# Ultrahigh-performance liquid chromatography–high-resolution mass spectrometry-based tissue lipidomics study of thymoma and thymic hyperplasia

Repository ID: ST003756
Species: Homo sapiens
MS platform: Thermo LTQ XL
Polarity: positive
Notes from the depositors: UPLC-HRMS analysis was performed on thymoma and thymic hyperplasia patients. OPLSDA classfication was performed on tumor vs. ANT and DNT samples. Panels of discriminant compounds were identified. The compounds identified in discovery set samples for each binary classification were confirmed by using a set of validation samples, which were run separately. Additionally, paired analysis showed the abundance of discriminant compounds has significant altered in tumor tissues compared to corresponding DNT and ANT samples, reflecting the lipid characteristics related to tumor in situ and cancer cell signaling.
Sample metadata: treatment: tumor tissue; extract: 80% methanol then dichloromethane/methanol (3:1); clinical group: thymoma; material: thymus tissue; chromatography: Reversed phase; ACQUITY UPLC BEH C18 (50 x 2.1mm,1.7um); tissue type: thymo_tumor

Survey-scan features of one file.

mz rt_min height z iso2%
113.107 10.92 4.4e4 - -
116.143 10.92 4.2e4 - -
196.823 10.94 6.0e3 - -
864.644 10.94 5.6e3 - -
826.628 10.97 7.9e3 1 -
551.556 10.97 5.5e3 - -
150.112 10.99 7.6e3 - -
595.611 11.01 5.0e3 - -
167.012 11.03 9.7e3 - -
228.149 11.03 5.2e3 - -
144.101 11.05 1.3e4 - -
111.091 11.07 3.4e4 - -
550.553 11.07 1.4e4 - -
782.565 11.08 4.1e3 - -
732.551 11.12 1.4e4 1 -
798.634 11.12 9.6e3 - -
265.007 11.18 7.0e3 - -
799.637 11.18 4.9e3 - -
126.054 11.20 8.9e3 - -
125.070 11.20 5.8e3 - -
196.824 11.31 6.7e3 - -
736.607 11.31 5.2e3 - -
654.564 11.31 4.1e3 - -
274.274 11.33 3.2e4 - -
267.982 11.33 1.0e4 - -
615.493 11.33 8.3e3 1 -
122.096 11.33 7.9e3 - -
760.618 11.36 1.2e4 1 -
734.603 11.38 3.5e4 1 -
168.123 11.38 9.6e3 - -
688.605 11.38 5.0e3 1 -
186.043 11.40 1.2e4 - -
641.508 11.42 1.0e4 1 -
657.482 11.42 4.6e3 1 -
112.075 11.44 5.6e3 - -
754.572 11.49 1.7e4 1 -
460.267 11.49 8.8e3 - -
134.986 11.49 6.4e3 - -
704.556 11.49 5.7e3 - -
824.648 11.51 6.3e3 1 -
